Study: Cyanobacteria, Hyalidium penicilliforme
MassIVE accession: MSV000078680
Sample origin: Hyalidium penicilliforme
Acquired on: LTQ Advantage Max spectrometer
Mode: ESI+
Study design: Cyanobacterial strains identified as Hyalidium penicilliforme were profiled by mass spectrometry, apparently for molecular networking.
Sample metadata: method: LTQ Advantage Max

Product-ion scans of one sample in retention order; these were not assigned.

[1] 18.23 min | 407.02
m/z       rel. int.
===================
310.2354  100
388.1026  24
389.2735  24
374.2280  12
323.3911  11
165.9117  9
380.7540  7
253.0447  6
260.8407  6
142.0043  6
169.1877  5
181.0557  5
197.1612  5
361.2313  4
293.8497  4
122.1017  4
241.2213  4
151.1060  3
307.2647  3
306.3062  3

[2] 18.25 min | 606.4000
m/z       rel. int.
===================
493.2091  100
372.9899  71
393.1517  32
411.1261  30
492.5952  27
486.0294  26
578.1820  26
291.0749  12
494.1370  11
465.1795  7
273.0046  7
259.9518  7
196.0613  6
374.1979  5
579.3224  5
412.2874  4
455.1952  4
418.2102  4
394.2643  3
485.3234  3
292.1376  3
440.1478  3

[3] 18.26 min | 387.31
m/z       rel. int.
===================
290.0832  100
232.1071  33
151.0358  28
168.9490  21
265.9704  14
134.9679  7
368.9981  7
265.1027  4
231.2187  4

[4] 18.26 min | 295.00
m/z       rel. int.
===================
264.2263  100
277.0610  53
263.2888  50
279.7132  48
158.8274  36
278.8017  32
280.3179  18
254.1512  14
280.9248  14
158.0522  8
246.1814  7
251.2409  6
213.0211  6
219.2617  5
132.8599  5
248.8360  5
252.9178  5
226.8720  5
104.9642  4
291.2684  4
91.0284   4
286.0692  3
284.2348  3

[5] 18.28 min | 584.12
m/z       rel. int.
===================
196.0310  100
361.9362  81
566.0591  77
213.9697  35
270.1038  25
542.2660  21
404.3046  20
432.9409  20
453.3379  19
383.2726  18
405.0324  17
484.0191  13
556.3471  11
344.1824  10
565.0938  9
555.6118  9
471.1206  9
347.9192  9
335.0771  9
352.9938  9
431.9542  6
333.2390  6
454.3781  6
389.2291  6
567.0126  6
509.2070  5
304.9616  4
547.1097  4

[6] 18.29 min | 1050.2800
m/z       rel. int.
===================
990.2723  100
771.0889  80
989.5475  79
705.2645  71
455.2204  56
672.3453  41
913.2213  36
843.1205  36
630.1967  34
788.7620  34
914.6301  30
1013.0862 30
897.1288  23
975.5032  22
991.5839  21
905.2402  20
860.9514  20
583.6913  18
967.4353  16
1031.0195 15
772.8992  14
1032.6694 11
1011.5631 11
853.4855  10
694.8730  9
1012.2557 8
686.7286  4

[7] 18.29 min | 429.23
m/z       rel. int.
===================
411.3134  100
395.1143  42
332.1740  14
383.2073  11
287.9175  5
341.2260  5
347.1270  4
301.2990  4

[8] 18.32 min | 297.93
m/z       rel. int.
===================
169.0276  100
166.0278  79
135.0821  65
265.7528  32
199.9280  31
151.1103  27
166.9573  14
261.7181  11
159.9821  8
151.9745  8
100.0303  7
192.1802  7
277.1422  6
255.3113  6
93.0203   5
246.0376  5
215.0904  5
97.0749   4
228.2341  4
222.1399  4
184.1893  4
182.1262  4
283.3218  3

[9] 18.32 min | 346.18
m/z       rel. int.
===================
315.7114  100
326.7683  73
322.0220  62
317.0742  57
313.9865  51
297.8096  46
331.0443  43
210.2281  43
306.1481  39
330.0740  36
208.1095  35
172.1356  33
320.7773  31
300.1613  25
233.7362  24
264.3193  21
247.7273  19
336.7459  17
145.9724  13
106.0196  8

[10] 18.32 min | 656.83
m/z       rel. int.
===================
613.2606  100
638.8939  58
508.8058  52
586.7717  45
638.1379  40
628.6514  36
513.1382  32
564.1506  30
635.3037  28
620.1989  26
615.1730  26
595.2227  23
587.8005  23
421.1240  20
625.5449  20
610.4192  20
228.0034  20
581.4921  19
449.0980  18
461.7478  18
403.4761  18
532.4706  17
482.3479  17
424.9611  16
570.1929  15
599.4341  13
273.0873  13
455.4653  12

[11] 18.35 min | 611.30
m/z       rel. int.
===================
567.2374  100
565.2129  24
538.1918  24
537.3209  23
551.2331  6
579.2299  5

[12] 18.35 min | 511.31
m/z       rel. int.
===================
414.0498  100
479.0786  27
230.0288  14
347.2992  9
475.1987  5
415.0830  5

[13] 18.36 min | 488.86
m/z       rel. int.
===================
470.9997  100
291.1740  15
470.1208  14
390.4738  5
418.7877  5
474.2609  5
473.4111  5
315.2479  3
452.0273  3

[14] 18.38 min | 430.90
m/z       rel. int.
===================
311.2458  100
412.1066  33
414.9938  25
413.3975  21
159.0078  15
403.1612  13
266.2796  12
402.3610  10
151.0938  10
337.2194  10
412.7745  9
267.2010  9
338.8119  8
326.0718  8
311.9212  8
393.3468  8
226.2329  7
186.1180  7
415.8417  7
126.0942  7
392.2516  7
347.3920  7
361.3394  6
227.2384  6
403.8670  6
188.1665  6
152.0486  6
340.6736  5

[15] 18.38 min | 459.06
m/z       rel. int.
===================
423.2447  100
369.2491  39
399.1466  27
439.7699  22
304.0552  15
429.9511  15
426.8257  11
303.2053  11
442.3141  11
180.8837  10
444.3990  9
253.2638  9
328.2242  8
443.3513  8
300.2859  7
317.2823  7
415.1238  6
337.0506  6
326.1510  6
195.9971  6
380.2606  5
403.1163  5
431.2488  5
322.7178  5
441.1845  5
338.8534  5
422.2505  5
376.7229  5

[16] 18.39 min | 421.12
m/z       rel. int.
===================
392.1840  100
406.3922  96
377.1204  51
393.2249  42
405.1474  35
391.1645  27
375.2510  13
402.2811  11
362.2915  10
404.2310  9
379.2155  9
419.2573  8
385.0059  8
217.1447  6
376.1787  6
327.2328  5
403.3089  5
324.1818  4
321.1338  4
266.2429  4
388.8820  4
267.3132  4
145.0981  3
257.0869  3

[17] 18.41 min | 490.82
m/z       rel. int.
===================
392.9932  100
392.1555  62
208.9635  24
462.4593  19
207.8177  15
432.3537  13
430.9956  13
473.3175  12
207.0706  12
447.2416  10
461.3030  9
394.1569  8
454.1371  6
472.3244  6
292.8658  6
457.4290  6
458.1101  5
476.4168  5
229.1588  4
475.3742  4
445.4714  4
391.3054  3
449.6537  3
342.8458  3

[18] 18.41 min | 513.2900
m/z       rel. int.
===================
416.0443  100
415.1106  84
414.1142  28
481.0650  27
480.0924  20
230.0398  19
349.2094  11
348.2299  11
231.1156  5
347.3022  5
475.8904  4

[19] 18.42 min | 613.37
m/z       rel. int.
===================
568.3140  100
569.3256  29
539.3023  28
538.4156  26
566.3864  23
567.4953  19
537.6514  9
540.3152  7
552.3267  6
565.6415  4
580.2898  4

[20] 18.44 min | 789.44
m/z       rel. int.
===================
759.2906  100
615.2560  67
757.2922  54
705.2092  43
771.2520  29
387.1785  21
745.2812  15
614.6382  14
758.6725  13
513.2115  12
389.3096  11
593.3439  9
583.0159  8
371.2876  8
739.2897  7
429.1082  6
756.5542  6
441.2778  5
340.9219  5
609.4221  5
770.5271  4
607.1682  4
713.0726  4
565.3760  4
370.6691  4
511.1162  3

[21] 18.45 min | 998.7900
m/z       rel. int.
===================
960.1405  100
848.5715  97
962.3386  88
862.0455  73
887.5676  64
659.2469  50
899.1774  48
796.7477  47
717.0232  47
509.9397  41
693.6696  31
967.5300  31
924.0916  28
742.6421  27
645.4524  25
729.1095  21
961.6886  18
536.5794  17
875.2675  15
893.3455  15
630.0192  14
797.7061  12
871.4084  11
779.4286  11
937.2755  9
795.3688  9
651.5087  8
659.9042  8

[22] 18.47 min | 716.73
m/z       rel. int.
===================
698.3417  100
680.8479  93
680.0789  56
435.0354  48
679.3492  46
369.4337  36
678.4138  34
697.3151  33
368.7376  33
436.1948  26
612.7446  25
672.4005  25
339.1978  19
616.0474  18
699.2263  16
673.2997  14
307.9391  14
338.1696  14
437.4696  13
654.7078  13
320.9111  11
328.3345  11
532.9703  10
619.5363  10
573.3165  10
478.4870  10
683.2842  9
444.8171  9

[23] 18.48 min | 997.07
m/z       rel. int.
===================
960.3413  100
958.9202  86
873.2783  48
961.2910  43
587.3062  32
835.0179  31
583.0586  31
964.0968  31
968.2313  22
792.8201  20
887.5972  17
885.8590  15
942.3234  14
769.9678  13
932.7765  13
852.5482  10
383.2191  10
672.4268  8
959.5865  8
684.8920  6
678.3828  5
677.7101  5
923.5139  5
761.8676  5
717.1368  5
675.1484  4
375.0060  4
777.3425  4

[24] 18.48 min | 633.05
m/z       rel. int.
===================
533.0431  100
589.1526  71
534.0773  46
588.4948  30
515.1495  28
532.0572  28
559.2283  24
489.0146  10
490.2325  8
558.4124  7
596.9846  5
595.8512  5
594.7873  4
506.0911  4
488.0997  4
615.1509  3

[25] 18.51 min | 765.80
m/z       rel. int.
===================
583.2610  100
682.8192  19
509.0418  19
584.4067  18
582.5461  6
747.2418  5
683.8951  4
684.8309  4
746.6301  4
603.1510  3

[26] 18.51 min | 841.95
m/z       rel. int.
===================
806.0570  100
781.9375  30
746.2261  26
805.3306  11
745.5475  5
781.2242  3

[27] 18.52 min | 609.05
m/z       rel. int.
===================
482.8541  100
563.0038  13
436.8720  12
464.3939  10
297.0874  7
591.1754  6
343.0575  5
465.0294  5
535.2227  4
563.6147  3
536.4323  3

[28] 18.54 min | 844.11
m/z       rel. int.
===================
808.0343  100
807.0778  97
806.0322  80
783.8678  49
748.1682  26
747.1165  22
746.0870  21
783.0175  20
782.3092  7

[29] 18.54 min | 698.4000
m/z       rel. int.
===================
680.1888  100
648.1945  75
666.2109  60
679.5322  18
665.5245  9
630.1799  8
662.2202  6
647.4943  5

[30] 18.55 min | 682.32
m/z       rel. int.
===================
664.2244  100
460.2731  21
663.5480  19
645.9677  14
442.3329  13
422.9302  6
459.6653  3
440.0959  3
441.4636  3

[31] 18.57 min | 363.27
m/z       rel. int.
===================
266.0317  100
232.1297  25
150.9890  21
168.9373  20
330.1914  6
135.0514  5
331.2421  3
348.2469  3

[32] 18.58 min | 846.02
m/z       rel. int.
===================
809.0458  100
807.9944  79
806.9988  67
784.9530  47
810.1660  32
785.9166  28
748.0865  25
749.0912  20
747.1561  15
784.2031  8
750.1077  6

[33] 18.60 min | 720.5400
m/z       rel. int.
===================
676.3908  100
633.3506  31
520.2466  22
433.1208  16
675.7471  16
677.4489  11
658.0920  5
458.4662  4
476.1413  3
632.7050  3
692.3204  3

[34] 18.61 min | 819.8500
m/z       rel. int.
===================
760.1290  100
759.4633  57
560.7383  42
723.9608  30
783.7517  25
777.9313  20
578.8417  20
524.8655  7
596.0759  7
542.4165  6
536.0536  5
777.1876  4
723.3315  3
534.9432  3

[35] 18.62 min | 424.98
m/z       rel. int.
===================
343.0206  100
328.0292  17
344.1080  16
308.9862  13

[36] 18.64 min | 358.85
m/z       rel. int.
===================
340.3670  100
342.3929  9
343.9982  6
356.0118  6
314.1703  6
343.1284  5
341.3968  4
326.1825  3

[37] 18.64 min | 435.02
m/z       rel. int.
===================
399.0467  100
418.9963  13
433.4492  13
420.1466  13
406.0587  8
242.1301  8
376.9546  6
405.3136  6
337.8856  5
389.4390  5
391.3540  5
421.3523  5
388.7074  4
408.0034  4
243.2271  3
321.0021  3

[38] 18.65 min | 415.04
m/z       rel. int.
===================
318.1952  100
317.2588  67
397.0740  33
316.2211  25
395.9669  24
377.3159  13
378.1996  11
280.0369  5
262.0772  5
379.2368  4
300.1782  3
376.6873  3

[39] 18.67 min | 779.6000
m/z       rel. int.
===================
583.3111  100
523.1995  26
761.0679  13
721.4401  12
720.6045  11
642.7960  10
239.1682  9
584.2629  8
747.5972  7
640.6677  7
675.0573  6
607.0630  6
288.9313  5
549.5125  5
715.1754  4
496.5921  3
718.2498  3
582.6501  3

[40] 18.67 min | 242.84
m/z       rel. int.
===================
225.1759  100
159.1611  55
130.1451  43
212.0657  31
214.1839  26
81.9795   26
212.8376  25
241.1252  19
138.1406  18
240.1800  17
226.1537  10
161.0454  8

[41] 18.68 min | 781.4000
m/z       rel. int.
===================
583.1138  100
584.4274  65
720.4767  63
618.2191  40
619.2720  33
722.3215  31
524.3563  30
762.5442  27
672.2910  27
752.4078  24
721.3621  23
665.7701  18
586.7684  17
744.6964  17
258.1419  15
497.1048  15
686.3430  14
315.1979  12
339.2110  12
525.5309  10
559.8939  10
359.2724  10
650.2751  10
239.0794  8
514.5326  8
553.3060  8
590.5216  8
763.3727  7

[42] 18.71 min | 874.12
m/z       rel. int.
===================
837.2891  100
854.8668  88
584.8120  52
805.3250  52
845.4392  51
677.2257  49
584.0162  46
832.5499  45
837.9850  39
855.5449  34
836.2090  32
592.6741  29
680.3193  27
777.7531  27
814.0166  27
809.2594  26
668.4280  26
863.7513  25
812.9750  24
735.0679  24
617.2417  24
723.5048  22
655.1517  22
297.7157  22
780.3748  19
497.3267  19
339.2268  18
553.5307  16

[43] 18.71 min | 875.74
m/z       rel. int.
===================
757.4050  100
814.5018  98
858.4313  61
584.1404  45
775.3741  42
832.3621  22
813.8944  21
756.7618  21
857.5732  13
839.5648  10
754.4080  8
525.9384  8
729.2477  7
779.9607  7
791.2517  7
629.1418  6
774.5754  6
831.4346  5
713.6078  5
837.0658  4
585.2805  4
712.7707  4
789.5933  4
736.2690  4
372.8895  3

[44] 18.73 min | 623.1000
m/z       rel. int.
===================
496.9953  100
451.1112  23
496.3438  22
478.8543  21
577.0516  12
357.0391  7
450.4447  7
311.1297  7
604.8843  5
576.2996  4
338.9828  3

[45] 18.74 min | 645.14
m/z       rel. int.
===================
546.0181  100
502.1873  20
545.3423  16
599.0354  7
501.5625  6

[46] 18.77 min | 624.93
m/z       rel. int.
===================
498.0054  100
497.2313  58
451.9837  23
479.9748  22
578.0383  13
479.0507  12
450.9827  12
605.8190  8
496.4335  7
607.1322  6
577.3491  5
311.1503  5
357.1023  5
358.0928  4
340.1983  4
312.1213  3
478.2480  3

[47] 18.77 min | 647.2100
m/z       rel. int.
===================
547.0600  100
547.9722  47
546.1603  28
503.1956  16
504.1771  10
600.0236  8
502.2686  7

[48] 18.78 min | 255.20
m/z       rel. int.
===================
204.9810  100
109.1031  27
240.2731  14
94.9008   13
213.1212  11
202.8905  10
135.0436  9
107.0575  8
123.1218  7
121.1510  6
236.9134  5
212.1208  4
208.9750  3
223.1928  3
158.1204  3

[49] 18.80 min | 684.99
m/z       rel. int.
===================
558.9983  100
524.9655  40
585.9600  34
558.3640  18
513.0010  13
666.1338  11
638.9161  9
648.3336  5
459.8730  5
585.2792  4
425.8774  4

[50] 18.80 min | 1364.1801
m/z       rel. int.
===================
941.2883  100
940.5374  74
1102.1160 47
1334.8936 33
923.1826  32
1173.8214 32
649.0916  31
797.4709  24
505.9511  18
422.6918  17
1220.1687 13
1219.3167 9
798.3754  8
1335.7614 8
1084.3926 7
441.1643  6
1183.9270 6
913.0242  5
1330.5880 5
648.0936  5
1042.8492 5
1318.7961 4
871.2422  4
1346.5137 4
1238.8430 4
1282.4463 4
505.3104  4
1281.6281 3

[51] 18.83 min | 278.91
m/z       rel. int.
===================
260.8102  100
236.2943  60
264.1120  32
196.0852  30
176.1349  28
182.1878  27
196.9049  24
237.2598  23
224.0572  22
220.8342  20
86.0729   18
134.0664  17
181.1804  16
230.7584  16
134.8430  12
194.9733  9
242.8085  8
234.0791  8
161.0955  7
94.9364   7
133.0092  6
179.0814  5
143.1223  5
